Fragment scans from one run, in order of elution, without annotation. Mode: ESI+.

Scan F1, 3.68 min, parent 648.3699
high, over 40%:
133.0853 177.1122 648.3624 89.0587
mid, 10 to 40%:
221.1363 243.1497 646.3810 134.0894 283.1749 107.0752 353.2169
low, up to 10%:
195.1237 371.2323 265.1746

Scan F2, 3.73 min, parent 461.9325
high, over 40%:
133.0865 177.1118 89.0601
mid, 10 to 40%:
283.1738 155.0979 221.1382 131.0702 175.0957
low, up to 10%:
410.8417 239.1503 446.8596 428.8518 199.1300 353.2124

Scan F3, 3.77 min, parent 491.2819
high, over 40%:
133.0856 177.1132 89.0605
mid, 10 to 40%:
221.1386 283.1757 155.0990 232.1278 124.0813
low, up to 10%:
188.1004 239.1486 175.0961 90.0635 327.2034 131.0702

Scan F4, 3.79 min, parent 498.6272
high, over 40%:
133.0868 89.0591 177.1115
mid, 10 to 40%:
221.1383 155.0991 283.1763 188.1074 496.9308 144.0781 178.1148 146.0920 496.6046 437.2399 393.2110

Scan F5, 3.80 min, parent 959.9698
high, over 40%:
959.9694
mid, 10 to 40%:
954.8445 870.5590 359.7359
low, up to 10%:
753.8000 411.1164 398.1113 290.1155 627.6431 723.0520 450.1810 831.1478 740.6798 949.9799

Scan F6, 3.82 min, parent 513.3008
high, over 40%:
133.0870 177.1119 89.0602
mid, 10 to 40%:
221.1376 511.2777 232.1322 481.2650 146.0932 511.6058 87.0464
low, up to 10%:
190.1169 507.4966 111.0738 124.0788

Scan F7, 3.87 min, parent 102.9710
high, over 40%:
84.9600 88.0219
mid, 10 to 40%:
102.9737 97.0248 79.0193 84.9790
low, up to 10%:
86.0168

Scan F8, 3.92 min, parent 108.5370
high, over 40%:
97.0320 88.0351 87.0041 100.0333 77.9972 88.0580 106.0331
mid, 10 to 40%:
78.9040

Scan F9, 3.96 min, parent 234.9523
high, over 40%:
234.9534
mid, 10 to 40%:
198.9355 216.9494 207.0542 212.9381 231.1143 208.0571 207.0133 132.0362 196.9109
low, up to 10%:
199.7901

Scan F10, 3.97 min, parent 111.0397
high, over 40%:
88.0228 97.0285 100.0335 79.0171 99.0161
mid, 10 to 40%:
78.0006 90.0097 109.0355 88.0649 96.0062
low, up to 10%:
92.9496 89.0182 87.0005

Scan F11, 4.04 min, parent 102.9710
high, over 40%:
84.9602
mid, 10 to 40%:
97.0286
low, up to 10%:
102.9681 88.0231 87.9620

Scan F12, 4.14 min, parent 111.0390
high, over 40%:
88.0237
mid, 10 to 40%:
100.0304 97.0288 99.0153 96.0085 98.0273 87.0043 79.0215 82.0192 108.0132
low, up to 10%:
82.9948 92.0269 78.0000

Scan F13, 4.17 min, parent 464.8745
high, over 40%:
464.8719 446.8651 410.8358 428.8481
mid, 10 to 40%:
314.8614 429.8459 448.8536 297.8517 416.8536 411.8384 399.8687 316.8574 385.0036 417.2630

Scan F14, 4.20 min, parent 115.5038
high, over 40%:
115.5062 103.5177

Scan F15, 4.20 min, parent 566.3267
high, over 40%:
566.3282
mid, 10 to 40%:
177.1093 563.8172 547.4492 478.8145 512.2539 554.4403 214.1095 369.0815 87.0431 388.9173 404.7986 459.8175 345.1282

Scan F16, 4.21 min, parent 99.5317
high, over 40%:
88.0232 79.0180 97.0288
low, up to 10%:
78.9515 88.8836

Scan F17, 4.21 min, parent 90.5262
high, over 40%:
88.0226 79.0176
mid, 10 to 40%:
89.0245

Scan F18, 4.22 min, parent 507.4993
high, over 40%:
507.4991 498.4922
mid, 10 to 40%:
498.9976 499.4889 89.0592 321.9289 399.4658 255.8947 502.0971 107.0877 464.1563 441.2610 404.4985 452.3247

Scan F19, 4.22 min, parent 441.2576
high, over 40%:
441.2587
mid, 10 to 40%:
438.7472 117.0923 439.2790 159.1022 425.0265 309.1902 373.9496 177.1212 335.1077 268.0624 333.3863 180.1032 438.2542

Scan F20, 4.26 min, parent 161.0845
high, over 40%:
84.9628 125.9856 143.9968 138.9938 156.0299 149.9812
mid, 10 to 40%:
139.0503 102.9664 131.9994 138.0234 105.0347

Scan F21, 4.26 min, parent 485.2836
high, over 40%:
485.2827
mid, 10 to 40%:
483.2739 103.0787 482.2719
low, up to 10%:
310.9122 446.8725 273.0356 375.2118 334.1939 233.0726 424.9898 400.8525 394.8306 123.0475

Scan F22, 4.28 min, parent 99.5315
high, over 40%:
88.0234
mid, 10 to 40%:
79.0185 97.0274 87.0044 80.0131

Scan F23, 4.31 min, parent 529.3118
high, over 40%:
529.3077
low, up to 10%:
133.0848 498.4975 526.8363 507.5220 290.1752 89.0600 526.8016 103.0665 507.4842 195.1141 350.1999 207.0546 147.1021

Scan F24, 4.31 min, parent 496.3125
high, over 40%:
242.9395 473.5298 473.2608 437.8345 424.8427 177.1108 400.3528 462.0002 257.8548 319.9544 415.4856 117.0910 462.8230 260.1143

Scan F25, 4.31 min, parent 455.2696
high, over 40%:
455.2724 193.9478
mid, 10 to 40%:
421.4983 453.1911 329.8752 453.2728 452.2521 426.8189 397.3521 266.8482 394.8127 415.8661 424.3167 432.1496

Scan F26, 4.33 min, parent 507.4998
high, over 40%:
507.4977 498.4889
mid, 10 to 40%:
498.9928 238.9558 490.8310 256.9709 496.3071
low, up to 10%:
466.8150 395.4875 98.9857 390.8953 308.3464 334.2011 410.2286

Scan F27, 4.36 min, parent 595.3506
high, over 40%:
595.3483
low, up to 10%:
592.8768 161.0037 103.0746 147.1081 466.7439 340.9309 582.4404 567.8615 593.3722 324.8847 303.6827 529.7786 261.1619

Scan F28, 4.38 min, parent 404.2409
high, over 40%:
404.2358
mid, 10 to 40%:
103.0778 196.9146 388.9050 401.7309 386.8922 388.1624 346.9143 241.9404 368.8867 238.8707 316.8517
low, up to 10%:
387.8744 117.0973

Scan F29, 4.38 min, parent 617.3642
high, over 40%:
617.3658
low, up to 10%:
103.0720 167.0686 615.3747 610.0938 129.0919 405.3182 280.0898 614.8521 157.1310 386.8915 353.3749 501.8670 419.1634

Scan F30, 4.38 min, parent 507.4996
high, over 40%:
507.4986
mid, 10 to 40%:
498.4936 499.0020 505.3260 412.8578 424.7800 489.5006 390.8534 339.3926 449.2476
low, up to 10%:
328.8166 397.4805 404.4904 177.1111

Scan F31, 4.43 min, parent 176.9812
high, over 40%:
176.9824
mid, 10 to 40%:
133.9794 157.0253 175.0828 158.9655 142.9850
low, up to 10%:
150.9214

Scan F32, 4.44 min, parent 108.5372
high, over 40%:
87.0036 100.0161 88.0254 97.0271

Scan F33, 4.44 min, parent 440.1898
high, over 40%:
440.1893
mid, 10 to 40%:
367.0145 431.1776 380.2491 103.0743 349.0041 233.0043 189.1611 429.1267 186.9902 331.2216
low, up to 10%:
269.0098 340.1546 432.5238

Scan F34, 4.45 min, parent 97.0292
high, over 40%:
95.3402

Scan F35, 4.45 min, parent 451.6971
high, over 40%:
440.1794 431.1882 449.2762
mid, 10 to 40%:
408.8206 307.1565 81.0330 449.8557 431.6800 356.8603 441.1177 448.7741 101.0610 441.6872 449.1960

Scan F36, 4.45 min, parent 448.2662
high, over 40%:
448.2647
mid, 10 to 40%:
428.8425 426.7429 262.9236 117.0922 446.2689 405.8830 380.8402 443.1447 263.9237 359.2002 276.1572 428.5147 189.0448

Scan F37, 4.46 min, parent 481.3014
high, over 40%:
103.0761 147.1013 177.1182 89.0581 117.0922 464.8766 428.8555 446.8650 350.8712
mid, 10 to 40%:
133.0890 118.0952 131.1061 224.1330 374.8326

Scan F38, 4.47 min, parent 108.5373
high, over 40%:
97.0290 91.0272
mid, 10 to 40%:
100.0338 98.0146 87.0032
low, up to 10%:
102.9360 77.9972

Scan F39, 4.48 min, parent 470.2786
high, over 40%:
470.2803
mid, 10 to 40%:
408.1693 202.1198 268.1563 178.1131 161.1141 101.1215 117.0928 133.1019 277.1863 103.0744 319.1429 89.0645 459.7818

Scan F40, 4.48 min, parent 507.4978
high, over 40%:
507.4938 498.5057
mid, 10 to 40%:
117.0922 250.9180 505.6125 454.0293 303.8286 140.0978 488.8080 395.4752 434.2325 484.9717 131.1058 89.0568

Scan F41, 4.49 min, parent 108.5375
high, over 40%:
88.0234 90.9460 89.9637
mid, 10 to 40%:
97.0320 104.0182 87.0030 79.0199 96.0083
low, up to 10%:
100.0783

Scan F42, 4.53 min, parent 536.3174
high, over 40%:
536.3127
mid, 10 to 40%:
133.0845 253.9141 131.0696 354.3289 261.0475 271.1510 174.1031 188.0957 267.0913 158.0938 391.2640 469.2125 193.1275

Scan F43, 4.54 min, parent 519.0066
high, over 40%:
507.4994 498.4979
mid, 10 to 40%:
511.0189 495.4769 210.1210 519.0052 245.1397 508.5035 508.0094 515.8162 451.9894 460.8002 248.9426 509.5041

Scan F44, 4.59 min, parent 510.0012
high, over 40%:
507.4952 498.4884 508.0016
mid, 10 to 40%:
223.8978 223.1384 505.2814 507.8145 247.9284 167.1032 454.4738 252.8043 498.9914 429.1253 480.5291

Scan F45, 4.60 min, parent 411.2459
high, over 40%:
411.2475
mid, 10 to 40%:
408.7337 232.1386 391.8531 284.8698 388.8929 386.8815 391.3578 264.8834 187.1224 312.2197 381.1805 320.8772 368.8638

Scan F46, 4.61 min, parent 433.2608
high, over 40%:
433.2595
low, up to 10%:
431.2554 103.0754 89.0582 373.2153 300.8932 407.8611 330.2136 250.8542 260.1575 406.8430 147.0985 225.0745 350.8802

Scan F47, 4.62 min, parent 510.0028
high, over 40%:
507.4952 508.2653 103.0772
mid, 10 to 40%:
498.4976 133.0846 231.1373 392.8286 352.8075 472.3375 455.3103 480.4693 299.9317 371.2089 131.0712

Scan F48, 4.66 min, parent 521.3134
high, over 40%:
521.3103
low, up to 10%:
518.3053 507.4985 518.8061 507.9975 103.0746 519.3185 147.1026 117.0907 498.4974 498.9963 165.1035 239.1331 253.1581

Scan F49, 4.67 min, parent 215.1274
high, over 40%:
105.0548
low, up to 10%:
105.0939 123.0901 106.1002 184.9359 198.0758 156.0134

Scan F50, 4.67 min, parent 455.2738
high, over 40%:
455.2752
mid, 10 to 40%:
390.3549 380.8659 223.1499
low, up to 10%:
399.8607 377.1152 428.8454 230.9353 396.2500 105.0872 446.9102 129.0920 430.3514 89.0595

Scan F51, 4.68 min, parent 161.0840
high, over 40%:
143.9949 138.0662 125.9850
mid, 10 to 40%:
150.0753 141.0736 152.0774 102.9699 129.0540 124.9582 84.9596

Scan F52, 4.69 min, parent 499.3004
high, over 40%:
499.2982
mid, 10 to 40%:
496.2887 496.8036 117.0904
low, up to 10%:
103.0776 497.0183 322.9257 363.1903 202.1227 404.7882 292.1550 395.4871 497.2806 104.0769

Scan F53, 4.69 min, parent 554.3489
high, over 40%:
103.0754
mid, 10 to 40%:
117.0903 161.1148 147.1053 202.1222 133.0859 552.2958 551.3169 552.7921 327.2080
low, up to 10%:
437.8190 419.4260 345.0843 504.5692

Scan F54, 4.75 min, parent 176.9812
high, over 40%:
176.9782
mid, 10 to 40%:
163.9614 132.0349 141.9549 136.0711 142.9774

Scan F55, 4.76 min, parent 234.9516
high, over 40%:
234.9496
mid, 10 to 40%:
173.9362 202.1342 212.9179 198.9314 233.0789 200.9458 216.9445 219.1004 189.0354
low, up to 10%:
219.1712 184.9350

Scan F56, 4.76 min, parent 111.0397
high, over 40%:
98.5135 90.5255
mid, 10 to 40%:
108.5374 99.5305 74.9290 92.9495
low, up to 10%:
102.6637 90.5880

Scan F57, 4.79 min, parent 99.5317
high, over 40%:
88.0231
mid, 10 to 40%:
79.0181 97.0285
low, up to 10%:
87.0034 80.9923 80.0194 87.0765 82.0172 91.0284

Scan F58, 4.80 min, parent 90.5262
high, over 40%:
88.0247
mid, 10 to 40%:
79.0263 79.0197

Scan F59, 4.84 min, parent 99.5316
high, over 40%:
88.0230 79.0197
mid, 10 to 40%:
97.0280
low, up to 10%:
82.0137 88.1006

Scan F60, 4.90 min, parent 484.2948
high, over 40%:
484.2954
mid, 10 to 40%:
481.2904 464.8734
low, up to 10%:
103.0754 481.7871 292.1543 314.8519 368.8865 253.1590 414.1887 424.8357 462.9455 435.0011 362.2888

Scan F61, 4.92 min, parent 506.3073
high, over 40%:
506.3102
mid, 10 to 40%:
103.0767 177.1139 498.5011 345.1908 330.8894 341.1928
low, up to 10%:
140.0916 463.2086 368.9697 117.0885 452.7939 427.4825 488.8514

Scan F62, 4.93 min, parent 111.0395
high, over 40%:
88.0235 79.0176
mid, 10 to 40%:
97.0306 96.0084 100.0105 100.0361 87.0029 88.0019 99.0116 100.0543
low, up to 10%:
86.9817

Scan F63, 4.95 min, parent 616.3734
high, over 40%:
616.3716
mid, 10 to 40%:
594.3467 542.2831
low, up to 10%:
398.8622 559.2751 309.8690 262.9129 368.3124 192.0731 537.7974 589.1606 103.0753 389.8677 570.2704

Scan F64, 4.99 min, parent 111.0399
high, over 40%:
100.0328 97.0292 79.0182 88.0233 88.0927
mid, 10 to 40%:
99.1348

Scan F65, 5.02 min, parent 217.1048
high, over 40%:
217.1035
mid, 10 to 40%:
200.9534 204.9463
low, up to 10%:
152.9506 180.9706

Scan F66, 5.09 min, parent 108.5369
high, over 40%:
99.5322 98.5119
mid, 10 to 40%:
97.9910 90.9411 87.0037

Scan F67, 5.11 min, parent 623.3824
high, over 40%:
623.3782
mid, 10 to 40%:
621.3963
low, up to 10%:
620.9044 352.8645 290.2441 337.8232 368.2976 543.7681 147.1099 579.3482 421.0132 223.1188 435.2782 466.1726

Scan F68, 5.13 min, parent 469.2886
high, over 40%:
469.2899
mid, 10 to 40%:
117.0888 466.7695
low, up to 10%:
450.8602 158.0975 352.3459 368.9704 398.8561 463.2815 205.1429 161.1255 228.1435 344.3541 197.1108

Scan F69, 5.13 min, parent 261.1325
high, over 40%:
261.1292
mid, 10 to 40%:
184.9469
low, up to 10%:
252.9092 175.1029 160.9143 193.8877 194.9159 227.0627 240.9228 174.9771 195.9022

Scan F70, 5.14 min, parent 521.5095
high, over 40%:
498.4937 507.4989 508.0065
mid, 10 to 40%:
147.1021 161.1183 451.4925 247.9329 505.3690 175.1170 228.9078 516.5175 519.2927 442.4815 480.4728

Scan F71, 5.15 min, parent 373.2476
high, over 40%:
313.2141
mid, 10 to 40%:
287.0952 296.8453 314.2286 226.9083
low, up to 10%:
267.1245 272.8661 314.2008 298.8923 335.8777 336.8804 341.8426 202.9449 318.8832

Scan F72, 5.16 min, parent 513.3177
high, over 40%:
513.3159
mid, 10 to 40%:
507.4988 177.1153
low, up to 10%:
511.2978 510.3064 410.3649 486.8846 447.4844 268.8637 475.8040 341.9345 117.0899 271.9164 324.9778

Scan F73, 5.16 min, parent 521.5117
high, over 40%:
507.4987 498.4845 147.1030
mid, 10 to 40%:
451.4829 359.1342 502.2180 334.8163 222.0189 472.4756 465.7916 500.8374 356.2362 177.1128 246.9235

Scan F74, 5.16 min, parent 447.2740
high, over 40%:
447.2784 411.8249 262.9189
mid, 10 to 40%:
244.9135 410.8243 264.9183 265.0899 261.1050 389.8428 245.8729 133.0872 354.7964 368.8777 421.4843

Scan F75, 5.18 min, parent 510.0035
high, over 40%:
498.5003 507.5004 103.0749 489.4935 250.9131
mid, 10 to 40%:
177.1131 195.1015 451.5166 299.9301 314.8299 186.9924 238.9758 433.9646 441.2458

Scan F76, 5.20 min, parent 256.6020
high, over 40%:
254.0970 135.0801 245.0937 236.0953 236.9413
mid, 10 to 40%:
178.0698 181.0769 169.0539 172.0620 154.9976 234.0503 145.0256 177.0048 254.9688

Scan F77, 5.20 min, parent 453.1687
high, over 40%:
453.1679
low, up to 10%:
103.0733 389.8591 344.8062 451.2277 317.1358 423.0338 161.1180 369.7189 273.8431 356.8992 428.8636 117.0883 267.1812

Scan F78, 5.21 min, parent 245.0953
high, over 40%:
245.0992
mid, 10 to 40%:
185.0138 146.9962 135.0781 181.0674 174.9617 213.9138 178.0579

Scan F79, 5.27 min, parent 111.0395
high, over 40%:
97.0296
mid, 10 to 40%:
96.0149 102.0394 88.0257

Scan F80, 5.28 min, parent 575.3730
high, over 40%:
117.0914 103.0761 573.3209 177.1129 133.0869
mid, 10 to 40%:
194.1215 573.8112 235.1607 238.1496 199.0978 101.0578 161.1184 162.1218 147.0970

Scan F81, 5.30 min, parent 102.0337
high, over 40%:
84.9598
mid, 10 to 40%:
90.5242

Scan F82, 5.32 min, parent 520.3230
high, over 40%:
520.3217
mid, 10 to 40%:
507.4956
low, up to 10%:
498.4983 117.0924 103.0744 517.3056 517.8079 518.3252 499.0096 129.0899 205.1425 161.1219 216.1374 191.1268

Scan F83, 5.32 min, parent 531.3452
high, over 40%:
147.1030 529.3096 117.0897 133.0860 131.1058 529.7905 195.1183
mid, 10 to 40%:
507.5058 104.0791 380.8075 189.1109 194.1223 465.2870 486.1383

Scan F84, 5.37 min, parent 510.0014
high, over 40%:
507.5012 498.4984 89.0607
mid, 10 to 40%:
433.9374 133.0892 103.0762 508.0137 117.0905 147.1040 413.9487 293.1962 213.1371 507.3027 317.1248

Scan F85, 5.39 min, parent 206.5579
high, over 40%:
105.0341
mid, 10 to 40%:
106.0386 188.9766 179.0035 195.0548 197.0140
low, up to 10%:
204.0532 165.9936 160.9857 105.0694 181.0096 184.1945 198.0100

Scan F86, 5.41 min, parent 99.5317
high, over 40%:
79.0174 97.0114 88.0238 80.9848
mid, 10 to 40%:
91.0250

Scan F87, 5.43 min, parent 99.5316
high, over 40%:
88.0241 79.0186
mid, 10 to 40%:
97.0306
low, up to 10%:
82.0132 89.0222

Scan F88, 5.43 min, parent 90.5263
high, over 40%:
88.0223 79.0188
mid, 10 to 40%:
90.5250

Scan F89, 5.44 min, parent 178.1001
high, over 40%:
168.0260 113.9900 160.9685 150.0095 109.1040 158.9666 174.9737 150.0651 97.9699 131.9940 168.9720
mid, 10 to 40%:
147.0642

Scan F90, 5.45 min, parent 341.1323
high, over 40%:
341.1299
mid, 10 to 40%:
339.2552 190.9548 136.9238 323.1185
low, up to 10%:
172.9451 208.9664 331.6782 338.9213 271.1517 147.0800 289.9060 154.9311 155.9473

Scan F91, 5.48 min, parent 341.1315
high, over 40%:
341.1289 208.9603 190.9609 290.8900
mid, 10 to 40%:
136.9222 311.9100 263.8331 172.9404 272.8514 321.3759 276.9207 154.9291 186.2230 305.1864

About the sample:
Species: Homo sapiens
Instrument: maXis
Material: facial skin swab
Extract: ethanol-water 1:1
Method: C18 reverse phase, ESI positive, maXis
Clinical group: healthy
Data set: Shiseido skin samples
Repository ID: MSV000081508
